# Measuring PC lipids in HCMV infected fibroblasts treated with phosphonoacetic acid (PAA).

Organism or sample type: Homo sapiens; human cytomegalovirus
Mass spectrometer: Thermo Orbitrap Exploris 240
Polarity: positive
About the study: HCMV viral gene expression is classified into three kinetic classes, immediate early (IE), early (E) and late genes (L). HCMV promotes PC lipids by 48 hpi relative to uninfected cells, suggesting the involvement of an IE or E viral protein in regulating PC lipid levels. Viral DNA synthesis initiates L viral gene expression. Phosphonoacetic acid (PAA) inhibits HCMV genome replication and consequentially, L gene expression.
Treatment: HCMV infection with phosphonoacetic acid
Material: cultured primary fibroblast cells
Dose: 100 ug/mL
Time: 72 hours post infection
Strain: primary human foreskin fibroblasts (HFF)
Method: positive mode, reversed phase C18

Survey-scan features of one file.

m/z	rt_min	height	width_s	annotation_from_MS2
845.6749	7.56	1.4e6	6
861.7049	7.56	1.2e6	10
792.5898	7.58	5.9e6	11
738.5428	7.58	2.4e6	10	C42H77NO7P+
772.0772	7.58	1.4e6	10
748.5853	7.59	8.1e6	12
540.5347	7.59	3.9e6	5
1552.1255	7.59	2.2e6	8
822.6006	7.59	1.4e6	13
1513.1078	7.59	1.2e6	4
1568.1625	7.59	1.2e6	15
706.5739	7.59	1.1e6	10
1559.0986	7.59	1.0e6	5
768.5538	7.61	7.4e7	6
1546.1780	7.61	1.3e7	7
1528.1277	7.61	5.7e6	6
790.5340	7.61	3.9e6	6
1570.1777	7.61	2.7e6	13
1550.1170	7.61	1.3e6	8
1538.1118	7.61	1.3e6	7
869.6750	7.61	1.3e6	4
861.6193	7.61	1.1e6	10
1554.1439	7.62	3.9e6	6
818.6065	7.62	3.8e6	9
1536.1022	7.62	1.8e6	5
1596.1920	7.62	1.7e6	9
842.5907	7.62	1.6e6	18	PS 40:3, C46H84NO10P [M+H]+
1576.1300	7.62	1.1e6	7
366.3731	7.62	8.5e5	18
786.6004	7.64	4.8e8	10	C44H85NO8P+
798.6009	7.64	5.9e6	17	C45H85NO8P+
1572.1923	7.64	5.5e6	9
824.5571	7.64	2.8e6	12
732.5896	7.64	2.5e6	15	C41H83NO7P+
480.3083	7.64	2.4e6	10	C23H47NO7P+
750.5988	7.64	2.3e6	7
504.3084	7.64	1.2e6	10
794.6054	7.66	2.2e7	11	PC O-38:5, C46H84NO7P [M+H]+
268.2998	7.66	9.4e6	4	C18H38N+
785.0854	7.66	1.2e6	9
798.0935	7.66	9.4e5	7
563.4668	7.67	1.5e6	4
754.5368	7.67	8.7e5	8
794.5690	7.69	6.2e6	10	C45H80NO8P [M+H]+
1108.7703	7.69	2.3e6	4
830.6391	7.69	1.5e6	11
825.5595	7.69	1.4e6	10
530.3240	7.69	1.4e6	6
1130.7533	7.69	1.1e6	5
1597.1983	7.69	1.0e6	10
810.6005	7.70	5.8e7	17	C46H84NO8P [M+H]+
638.6556	7.70	2.1e7	6
624.6399	7.70	1.5e7	6
596.6085	7.70	5.2e6	5
1488.1350	7.70	9.9e5	6
1512.1352	7.70	8.9e5	7
945.5608	7.70	8.9e5	12
537.5351	7.72	2.6e7	6	C34H69N2O2+
726.5431	7.72	1.1e7	6
610.1840	7.72	4.5e6	5
610.6243	7.72	3.6e6	5
860.6167	7.72	1.8e6	16
748.5252	7.72	1.5e6	6
702.5431	7.74	2.1e7	6	C39H77NO7P+
1134.7867	7.74	8.0e6	5
1156.7684	7.74	6.2e6	5
782.6046	7.74	1.1e6	19
724.5250	7.75	3.1e6	7	C39H76NO7P [M+Na]+
825.6195	7.75	1.4e6	13
944.5564	7.75	1.4e6	14
797.6518	7.75	9.6e5	7
809.6520	7.77	1.1e6	14
1194.8175	7.78	2.2e6	5
435.3217	7.78	1.0e6	491
774.6007	7.80	2.4e7	12
836.6162	7.80	1.4e7	15
824.6159	7.80	3.1e6	15	C47H87NO8P+
502.2927	7.80	2.1e6	6
720.5540	7.80	1.5e6	6
758.6047	7.82	8.9e5	16
858.5990	7.82	8.2e5	10
728.5588	7.83	8.9e6	7
776.5599	7.83	4.1e6	6	C45H79NO7P+
759.6369	7.83	2.9e6	10	C43H88N2O6P+
750.5381	7.83	1.2e6	4
816.5503	7.83	8.9e5	6
775.5440	7.86	1.5e6	10
740.5587	7.86	1.4e6	10
752.5589	7.88	1.8e7	12
720.5901	7.88	9.6e6	12	PC O-32:0, C40H82NO7P [M+H]+
1361.8640	7.88	2.4e6	5
844.6057	7.88	9.4e5	19
770.5694	7.89	2.9e7	6
566.5507	7.89	3.4e6	5	Cer 36:1;O2, C36H71NO3 [M+H]+
792.5513	7.89	3.0e6	7
548.5400	7.89	2.7e6	5	C36H70NO2+
946.7183	7.89	1.3e6	4	C52H99NO13 [M+H]+
1339.8826	7.89	1.2e6	5
833.6748	7.89	1.1e6	4
1498.1186	7.89	1.1e6	5
667.6707	7.89	9.8e5	5
746.5697	7.91	7.4e7	6
812.6162	7.91	4.1e7	18	PC 38:3, C46H86NO8P [M+H]+
744.5902	7.91	1.2e7	11
785.6529	7.91	1.1e7	10	C45H90N2O6P+
800.6162	7.91	1.0e7	10	C45H86NO8P [M+H]+
1492.1289	7.91	3.0e6	4
1516.1276	7.91	2.7e6	4
862.6317	7.91	2.1e6	12	C50H89NO8P+
847.6898	7.91	2.0e6	5
1514.1110	7.91	1.6e6	5
821.6245	7.91	1.3e6	23
1538.1097	7.91	1.3e6	4
605.5500	7.91	1.1e6	5
768.5517	7.93	8.2e6	7
771.6089	7.93	3.6e6	15
784.5265	7.93	1.3e6	7
808.6663	7.93	1.1e6	5
972.7342	7.94	3.9e6	5	C54H101NO13 [M+H]+
994.7162	7.94	2.6e6	5
790.5327	7.94	1.1e6	6
746.6055	7.96	5.0e7	11
796.5850	7.96	1.0e7	7
778.5743	7.96	4.3e6	11	C45H81NO7P+
807.6351	7.96	9.9e5	11
770.6053	7.97	7.4e6	12
763.6040	7.97	4.7e6	10
818.5664	7.97	1.4e6	6	C45H82NNaO8P+
800.5567	7.97	9.9e5	11
772.5850	7.99	6.7e6	10
820.6209	7.99	2.4e6	25	PC O-40:6, C48H86NO7P [M+H]+
749.6151	7.99	1.1e6	10
532.3397	7.99	9.8e5	8
811.6685	8.01	2.5e7	10	SM 42:3;O2, C47H91N2O6P [M+H]+
833.6505	8.01	2.8e6	10	C47H91N2NaO6P+
429.2401	8.01	1.4e6	418
772.6212	8.04	1.1e7	11
796.6209	8.04	9.5e6	15
946.5728	8.04	2.3e6	11
826.5723	8.04	2.0e6	10	C44H86KNO8P+
822.5988	8.04	9.8e5	15
788.6161	8.05	2.2e8	10	C44H86NO8P [M+H]+
584.5245	8.05	1.1e6	7	DG 32:1, C35H66O5 [M+NH4]+
838.6318	8.07	1.0e7	14
754.5743	8.07	9.0e6	7
776.5568	8.07	1.8e6	10
1576.2257	8.07	1.2e6	7
684.2027	8.10	5.5e6	5
947.5763	8.10	1.2e6	11
1136.8023	8.12	5.9e6	5
1158.7841	8.12	4.6e6	5
799.6683	8.13	5.3e6	10	C46H92N2O6P+
814.6318	8.16	2.8e7	14	C46H88NO8P [M+H]+
1070.7572	8.16	1.9e6	5
822.6352	8.16	1.6e6	24	PC O-40:5, C48H88NO7P [M+H]+
1075.7135	8.16	1.1e6	5
764.5739	8.18	2.1e8	6
750.5584	8.18	1.4e8	6
663.4534	8.18	1.0e8	6
722.5271	8.18	4.1e7	6
736.5427	8.18	3.0e7	6
680.4800	8.18	3.0e7	6
1342.9263	8.18	8.0e6	4
730.5743	8.18	5.7e6	7	C41H81NO7P+
707.4909	8.18	5.6e6	4
778.5897	8.18	5.0e6	5
685.4353	8.18	4.2e6	6
778.5534	8.18	3.9e6	6
1413.0044	8.18	3.1e6	4
850.6094	8.18	2.4e6	5
1427.0195	8.18	1.8e6	4
1384.9735	8.18	1.6e6	4
701.4093	8.18	1.6e6	5
1398.9892	8.18	1.5e6	4
864.6250	8.18	1.3e6	4
802.5711	8.18	1.3e6	9
878.6426	8.18	8.7e5	6
784.6655	8.20	2.5e6	5	HexCer 40:1;O2, C46H89NO8 [M+H]+
593.5974	8.20	1.9e6	6
806.6481	8.20	1.8e6	5
826.6316	8.20	1.5e6	20	C47H89NO8P+
694.7188	8.20	1.5e6	6
1228.0114	8.20	1.5e6	4
680.7027	8.20	1.0e6	5
565.5665	8.21	2.5e7	5	C36H73N2O2+
666.6869	8.21	1.7e7	6
652.6712	8.21	1.2e7	6
624.6401	8.21	4.3e6	6
638.6558	8.21	3.8e6	6
610.5400	8.21	8.9e5	9
780.5909	8.23	4.5e6	10
810.6816	8.24	1.0e7	5
832.6635	8.24	8.3e6	5
798.6006	8.24	6.9e6	6	C45H85NO8P+
911.8022	8.24	2.1e6	5
848.6379	8.24	1.7e6	5
869.7550	8.24	1.6e6	5
820.5829	8.24	1.3e6	6	C45H84NNaO8P+
883.7709	8.24	1.2e6	5
792.6712	8.24	1.1e6	5
897.7860	8.24	9.4e5	4
756.5898	8.28	1.8e6	11	C43H83NO7P+
864.6495	8.31	1.4e6	13	PC 42:5, C50H90NO8P [M+H]+
787.6686	8.32	1.3e7	9
974.7499	8.32	3.1e6	5	Hex2Cer 42:1;O2, C54H103NO13 [M+H]+
996.7317	8.32	2.4e6	5
802.6317	8.34	1.9e6	13	PC 37:1, C45H88NO8P [M+H]+
809.6503	8.34	1.7e6	10
813.6842	8.36	7.8e7	10	C47H93N2O6P [M+H]+
840.6474	8.36	5.0e6	14
798.6365	8.36	2.7e6	16
774.6008	8.36	2.4e6	8
835.6661	8.37	1.1e7	11
748.6214	8.37	2.6e6	12	C42H87NO7P+
971.6407	8.37	1.6e6	13
594.5819	8.37	1.1e6	5
851.6400	8.39	1.3e6	10
828.6472	8.39	8.9e5	12
806.6058	8.40	9.4e5	7	C47H85NO7P+
586.5404	8.42	1.6e6	5	DG 32:0, C35H68O5 [M+NH4]+
670.6346	8.42	8.6e5	5
800.6164	8.44	1.5e6	9	C45H87NO8P+
602.5868	8.44	1.3e6	8	C40H76NO2+
824.6515	8.44	1.2e6	29	PC O-40:4, C48H90NO7P [M+H]+
628.5870	8.44	9.8e5	5
620.5976	8.45	2.4e6	8
774.6368	8.48	2.2e6	15	C44H89NO7P+
758.2218	8.50	4.4e6	5
866.6631	8.50	1.5e6	17
782.6057	8.52	2.2e6	8
612.5561	8.53	3.8e6	5	DG 34:1, C37H70O5 [M+NH4]+
839.7000	8.53	2.0e6	12	SM 44:3;O2, C49H95N2O6P [M+H]+
696.6499	8.53	1.9e6	5
654.6030	8.53	1.8e6	5
617.5113	8.53	1.6e6	5
668.6187	8.53	9.5e5	6
682.6344	8.53	8.2e5	6
646.6132	8.56	8.7e6	5	C42H80NO3+
628.6025	8.56	3.7e6	5	C42H78NO2+
816.6475	8.56	3.3e6	12	PC 38:1, C46H90NO8P [M+H]+
747.7337	8.56	2.4e6	5
668.5951	8.56	1.9e6	5
733.7181	8.56	1.4e6	5
705.6866	8.56	1.0e6	5
719.7025	8.56	9.4e5	6
801.6842	8.58	2.3e6	11
758.6057	8.61	1.3e6	8
812.6974	8.63	1.1e7	5
834.6791	8.63	1.0e7	5
913.8175	8.63	2.0e6	5
871.7706	8.63	1.9e6	5	C51H103N2O8+
885.7864	8.63	1.2e6	5	C52H105N2O8+
722.6656	8.63	9.1e5	6
899.8021	8.63	8.8e5	5
638.5717	8.64	1.8e6	6	C39H76NO5+
850.6533	8.64	1.5e6	5
827.6999	8.64	1.5e6	12
794.6863	8.64	1.3e6	5	C48H93NO8 [M+H-H2O]+
680.6188	8.64	9.4e5	7
842.6633	8.66	2.8e6	13	C48H92NO8P [M+H]+
634.6132	8.66	2.4e6	5	Cer 41:2;O2, C41H79NO3 [M+H]+
593.5978	8.68	4.7e6	5	C38H77N2O2+
694.7183	8.68	4.1e6	5
680.7027	8.68	2.4e6	5
520.5086	8.68	1.9e6	5	C34H66NO2+
860.6952	8.68	1.5e6	5
838.7137	8.68	1.5e6	5	HexCer 44:2;O2, C50H95NO8 [M+H]+
616.6025	8.68	1.1e6	5	C41H78NO2+
662.5717	8.69	1.4e6	6	DG 38:4, C41H72O5 [M+NH4]+
843.6666	8.71	1.4e6	15
892.6791	8.79	8.2e5	15	C52H95NO8P+
815.6999	8.80	2.5e7	12
837.6818	8.80	4.1e6	12	C47H95N2NaO6P+
622.6130	8.84	6.5e6	5
604.6025	8.84	3.6e6	5	C40H78NO2+
723.7332	8.84	2.0e6	5
644.5950	8.84	1.4e6	5
709.7164	8.84	1.2e6	6
868.6789	8.84	1.1e6	17
828.6474	8.85	1.2e6	6	C47H91NO8P+
973.6565	8.85	1.1e6	12
841.7156	8.87	3.6e6	13	C49H98N2O6P+
832.2404	8.87	3.5e6	4
648.6287	8.90	3.1e7	6
630.6181	8.90	1.4e7	6	C42H80NO2+
749.7493	8.90	9.6e6	6
670.6108	8.90	6.6e6	6
735.7336	8.90	5.1e6	6
721.7180	8.90	3.5e6	5
707.7023	8.90	3.5e6	6
692.6663	8.90	1.5e6	6
686.5847	8.90	1.3e6	6
1318.2321	8.90	1.1e6	4
1060.8882	8.90	1.0e6	5
803.5432	8.95	1.1e6	246
664.5875	9.00	9.5e5	5
640.5874	9.01	1.7e6	6	DG 36:1, C39H74O5 [M+NH4]+
674.6449	9.01	1.4e6	5	Cer 44:3;O2, C44H83NO3 [M+H]+
724.6811	9.01	9.3e5	6
682.6344	9.01	8.5e5	6
650.6446	9.06	1.8e6	4
618.6181	9.06	9.2e5	5	C41H80NO2+
636.6288	9.08	2.0e6	5
862.7107	9.08	1.0e6	5
840.7287	9.08	9.7e5	5	HexCer 44:1;O2, C50H97NO8 [M+H]+
737.7494	9.08	8.7e5	5
662.6444	9.11	1.1e6	5	Cer 43:2;O2, C43H83NO3 [M+H]+
844.6789	9.13	8.7e5	14	PC 40:1, C48H94NO8P [M+H]+
906.2591	9.21	2.6e6	4
870.6944	9.21	1.9e6	17	PC 42:2, C50H96NO8P [M+H]+
830.6631	9.24	1.3e6	6	C47H93NO8P+
632.6336	9.29	1.0e7	5	C42H82NO2+
737.7492	9.29	3.7e6	5
694.6819	9.29	1.2e6	5	C43H88N3O3+
650.6443	9.30	2.3e7	5
751.7649	9.30	6.9e6	5
672.6263	9.30	5.1e6	5
723.7336	9.30	2.5e6	5
709.7179	9.30	2.2e6	5
920.7099	9.30	8.8e5	17	PC 46:5, C54H98NO8P [M+H]+
1062.9032	9.30	8.5e5	5
676.6601	9.33	3.1e6	5
658.6493	9.33	1.2e6	5	C44H84NO2+
777.7810	9.35	1.0e6	5
684.6500	9.40	8.2e5	5
980.2777	9.53	2.2e6	5
872.7101	9.62	1.2e6	20	PC 42:1, C50H98NO8P [M+H]+
898.7257	9.69	1.8e6	20	C52H101NO8P+
678.6758	9.75	1.4e6	5
1054.2967	9.83	2.2e6	5
647.4585	9.90	9.3e5	5	C42H64O3P+
1128.3152	10.14	2.0e6	5
900.7412	10.19	1.1e6	20	C52H103NO8P+
1203.3345	10.44	1.9e6	4
1202.3337	10.44	1.5e6	5
1447.0366	10.57	8.9e5	10
1276.3533	10.73	1.5e6	5
1350.3719	11.01	1.3e6	5
880.7175	11.25	6.8e6	6
922.7644	11.25	2.7e6	6
964.8113	11.25	2.6e6	6
950.7956	11.25	2.0e6	6
936.7797	11.25	1.7e6	4
907.7282	11.25	8.3e5	6
1424.3910	11.28	8.9e5	5
794.7231	11.34	1.0e6	7
820.7388	11.44	1.1e6	9	TG 48:2, C51H94O6 [M+NH4]+
1499.4099	11.54	9.7e5	5
796.7387	11.70	1.5e6	6	TG 46:0, C49H94O6 [M+NH4]+
880.8324	11.70	9.1e5	6	C55H110NO6+
714.6182	11.73	9.5e6	5	CE 22:6, C49H76O2 [M+NH4]+
756.6653	11.73	3.0e6	5
798.7123	11.73	2.3e6	5
770.6809	11.73	1.7e6	5
719.5735	11.73	1.5e6	5
784.6964	11.73	1.1e6	6
822.7543	11.78	4.7e6	6	TG 48:1, C51H96O6 [M+NH4]+
906.8481	11.78	2.3e6	6
892.8318	11.78	1.4e6	7
878.8167	11.78	1.3e6	6
864.8013	11.79	1.8e6	6
645.5580	11.81	1.9e6	5
640.6026	11.81	1.4e6	5	C43H78NO2+
682.6496	11.81	1.4e6	5
369.3516	11.83	7.7e6	7	C27H45+
724.6965	11.83	1.1e6	5
690.6182	11.84	3.1e6	6	CE 20:4, C47H76O2 [M+NH4]+
732.6652	11.84	1.5e6	6
774.7119	11.84	1.1e6	5
746.6811	11.84	8.8e5	5
853.7255	11.86	8.7e5	8	C53H98O6 [M+Na]+
848.7700	11.87	5.5e6	8	TG 50:2, C53H98O6 [M+NH4]+
890.8169	11.87	1.9e6	8
932.8636	11.89	2.5e6	8
918.8478	11.89	1.4e6	9
904.8325	11.89	1.2e6	8
922.7856	11.91	9.4e5	8
716.6339	11.92	5.3e6	6	CE 22:5, C49H78O2 [M+NH4]+
692.6340	11.92	2.3e6	5	CE 20:3, C47H78O2 [M+NH4]+
758.6809	11.92	1.9e6	6
800.7277	11.92	1.2e6	6
734.6806	11.92	1.1e6	5
772.6966	11.92	8.5e5	6
666.6182	11.95	5.5e6	6	C45H80NO2+
708.6652	11.95	2.7e6	6
750.7122	11.95	1.8e6	6
671.5736	11.95	1.6e6	6
722.6807	11.95	1.3e6	6
736.6964	11.95	1.2e6	6
898.7856	11.97	1.8e6	7
874.7856	11.99	3.5e6	9	TG 52:3, C55H100O6 [M+NH4]+
958.8793	11.99	1.8e6	8
930.8480	11.99	9.8e5	9
944.8636	11.99	9.1e5	10
916.8322	12.00	1.4e6	10
924.8011	12.03	1.6e6	8	TG 56:6, C59H102O6 [M+NH4]+
716.6339	12.07	3.7e6	5	CE 22:5, C49H78O2 [M+NH4]+
800.7277	12.07	1.3e6	5
758.6809	12.07	1.3e6	5
862.7855	12.08	1.2e6	7
